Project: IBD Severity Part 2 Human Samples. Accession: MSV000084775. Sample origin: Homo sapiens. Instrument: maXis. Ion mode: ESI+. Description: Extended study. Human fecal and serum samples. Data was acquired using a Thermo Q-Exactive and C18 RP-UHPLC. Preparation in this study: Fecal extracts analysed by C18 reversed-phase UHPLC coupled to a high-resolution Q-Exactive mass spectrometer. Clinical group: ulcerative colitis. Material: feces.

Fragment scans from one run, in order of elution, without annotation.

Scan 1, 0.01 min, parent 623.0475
strong (>30%): 477.990 540.007
medium (5-30%): 289.943 393.972 413.977 415.973 455.990 475.995 541.008 558.016

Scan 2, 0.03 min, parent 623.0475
strong (>30%): 477.990 540.006
medium (5-30%): 331.955 393.972 413.979 415.975 455.987 475.994 541.009 558.017

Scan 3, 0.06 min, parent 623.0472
strong (>30%): 477.989 540.007
medium (5-30%): 351.962 393.971 413.978 415.974 455.987 475.996 541.009 558.017

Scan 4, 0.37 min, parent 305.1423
strong (>30%): 136.039 154.050
medium (5-30%): 80.050 108.044 137.042
weak (<5%): 155.053

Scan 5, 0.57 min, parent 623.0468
strong (>30%): 477.992 540.006
medium (5-30%): 331.956 393.971 413.974 415.974 455.988 475.993 541.009 558.015

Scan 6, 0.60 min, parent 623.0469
strong (>30%): 477.990 540.005 558.016
medium (5-30%): 331.954 393.970 413.975 415.973 455.988 475.996 541.009

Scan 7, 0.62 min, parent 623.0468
strong (>30%): 477.990 540.006 558.018
medium (5-30%): 289.944 393.970 413.978 415.972 455.986 475.994 541.008

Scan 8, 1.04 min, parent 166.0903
strong (>30%): 84.960 91.054 103.054 120.081
medium (5-30%): 77.039 92.058 93.069 95.051 104.058 105.044

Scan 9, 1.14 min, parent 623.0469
strong (>30%): 477.991 540.007 558.016
medium (5-30%): 331.954 393.971 413.977 415.974 455.988 475.993 541.007

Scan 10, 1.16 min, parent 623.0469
strong (>30%): 477.990 540.006
medium (5-30%): 393.971 413.977 415.973 455.986 475.994 478.989 541.013 558.017

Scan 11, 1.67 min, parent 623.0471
strong (>30%): 477.989 540.006 558.018
medium (5-30%): 331.957 393.971 413.977 415.972 455.986 475.996 541.009

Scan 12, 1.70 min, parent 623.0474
strong (>30%): 477.991 540.006 558.018
medium (5-30%): 331.954 393.974 413.976 415.973 455.986 475.995 541.010

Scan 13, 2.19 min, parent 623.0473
strong (>30%): 477.991 540.008 558.019
medium (5-30%): 393.971 413.978 415.975 455.986 457.985 475.993 541.009

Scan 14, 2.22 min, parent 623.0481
strong (>30%): 477.989 540.007
medium (5-30%): 331.957 393.970 413.976 415.972 455.986 475.994 541.007 558.019

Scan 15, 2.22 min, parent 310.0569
strong (>30%): 275.013 293.023
medium (5-30%): 146.025 164.036 175.031 230.014 248.025 276.017 277.005 294.022

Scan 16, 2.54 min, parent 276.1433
strong (>30%): 103.055 132.057
medium (5-30%): 107.048 131.049 133.060 148.074 149.083 157.007 169.028 184.052

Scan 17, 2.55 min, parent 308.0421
strong (>30%): 272.995 291.008
medium (5-30%): 121.031 146.022 169.041 173.018 201.012 229.006 245.009 273.999

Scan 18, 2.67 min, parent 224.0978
strong (>30%): 135.032
medium (5-30%): 79.043 91.053 107.038 115.055 117.057 118.060 132.082 153.041 188.073

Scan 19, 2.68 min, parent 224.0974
strong (>30%): 79.042 135.032
medium (5-30%): 107.036 117.058 130.066 132.080 134.024 153.043 160.076 188.072

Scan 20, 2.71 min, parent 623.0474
strong (>30%): 477.988 540.006
medium (5-30%): 331.956 393.970 413.976 415.973 455.988 475.996 541.009 558.020

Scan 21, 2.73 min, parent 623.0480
strong (>30%): 477.990 540.007
medium (5-30%): 331.956 393.971 413.977 415.974 455.988 475.994 541.012 558.017

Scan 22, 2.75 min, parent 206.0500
strong (>30%): 132.045
medium (5-30%): 77.040 84.959 104.051 133.047 160.041 178.049
weak (<5%): 103.054 114.035 143.064

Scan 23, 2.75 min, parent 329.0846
strong (>30%): 249.068 265.062 293.057
medium (5-30%): 84.043 84.082 86.099 241.084 250.072 294.062 311.066

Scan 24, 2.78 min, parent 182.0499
strong (>30%): 80.050 108.045
medium (5-30%): 65.040 91.053 103.050 164.033
weak (<5%): 81.033 136.039

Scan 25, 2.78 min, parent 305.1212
strong (>30%): 134.060 152.071
medium (5-30%): 84.084 106.063 124.077 135.062 150.054 176.002 194.013 212.022

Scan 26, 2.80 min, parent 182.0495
strong (>30%): 80.050
medium (5-30%): 56.942 81.033 81.053 108.045 109.050 176.982
weak (<5%): 164.032

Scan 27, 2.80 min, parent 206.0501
strong (>30%): 105.033 132.044 160.039 178.050
medium (5-30%): 77.041 95.047 104.050 106.035 133.030
weak (<5%): 161.043

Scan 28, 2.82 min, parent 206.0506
strong (>30%): 105.034 132.045 160.038 178.051
medium (5-30%): 84.082 84.962 104.050 161.043 179.051 180.056

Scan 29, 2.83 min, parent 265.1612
strong (>30%): 120.081
medium (5-30%): 84.960 93.069 96.044 103.056 121.083 194.012 212.024
weak (<5%): 124.993 190.995

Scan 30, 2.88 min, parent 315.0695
strong (>30%): 235.051 251.047 279.042
medium (5-30%): 84.082 195.053 207.055 223.049 252.047 280.046 297.051
